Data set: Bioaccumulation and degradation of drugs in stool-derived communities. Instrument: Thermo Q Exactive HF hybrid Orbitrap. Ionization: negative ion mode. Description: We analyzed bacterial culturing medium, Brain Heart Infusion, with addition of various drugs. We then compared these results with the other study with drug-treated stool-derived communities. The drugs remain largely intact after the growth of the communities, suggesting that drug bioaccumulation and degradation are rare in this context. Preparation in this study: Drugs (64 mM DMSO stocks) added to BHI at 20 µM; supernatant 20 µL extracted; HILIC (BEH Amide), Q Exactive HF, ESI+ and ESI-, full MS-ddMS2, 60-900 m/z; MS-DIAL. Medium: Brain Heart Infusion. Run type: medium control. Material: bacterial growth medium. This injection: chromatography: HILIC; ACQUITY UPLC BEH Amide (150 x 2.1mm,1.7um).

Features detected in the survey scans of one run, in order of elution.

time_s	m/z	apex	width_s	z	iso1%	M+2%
112	277.003	6.5e5	4	1	11	-
112	209.066	4.2e5	3	-	-	-
112	527.250	1.9e5	3	1	32	-
112	386.841	9.6e4	5	-	-	-
112	336.859	9.5e4	5	-	-	-
112	180.899	9.5e4	5	-	-	-
112	216.033	4.3e5	3	-	-	-
112	96.959	3.4e5	5	-	-	-
112	378.106	2.3e5	3	-	-	-
112	395.208	2.0e5	3	1	22	-
112	162.838	1.8e5	4	-	-	-
112	290.071	1.5e5	6	-	-	-
112	212.997	1.5e5	2	-	-	-
112	219.008	1.1e5	3	-	-	-
112	258.916	9.7e4	6	-	-	-
112	277.054	9.6e4	3	-	-	-
112	184.061	3.6e5	3	-	-	-
112	126.030	2.0e5	7	-	-	-
112	160.841	1.8e5	4	-	-	-
112	112.980	1.4e5	8	-	-	-
112	187.861	1.3e5	4	-	-	-
112	143.071	1.3e5	12	-	-	-
112	260.970	1.2e5	3	-	-	-
112	317.110	1.1e5	2	-	-	-
112	298.055	9.9e4	6	-	-	-
113	246.048	5.7e5	2	-	-	-
113	246.075	4.4e5	3	2	28	-
113	343.140	4.0e5	4	1	18	-
113	345.105	3.5e5	3	-	-	-
113	113.006	3.1e5	6	-	-	-
113	341.124	2.1e5	9	-	-	-
113	240.911	2.1e5	6	-	-	-
113	328.983	2.0e5	2	-	-	-
113	305.014	1.7e5	3	-	-	-
113	551.164	1.4e5	3	1	33	-
113	209.104	1.2e5	2	-	-	-
113	184.049	1.1e5	3	-	-	-
113	219.029	9.4e4	2	-	-	-
113	227.104	3.7e5	4	1	14	-
113	324.023	2.9e5	3	-	-	-
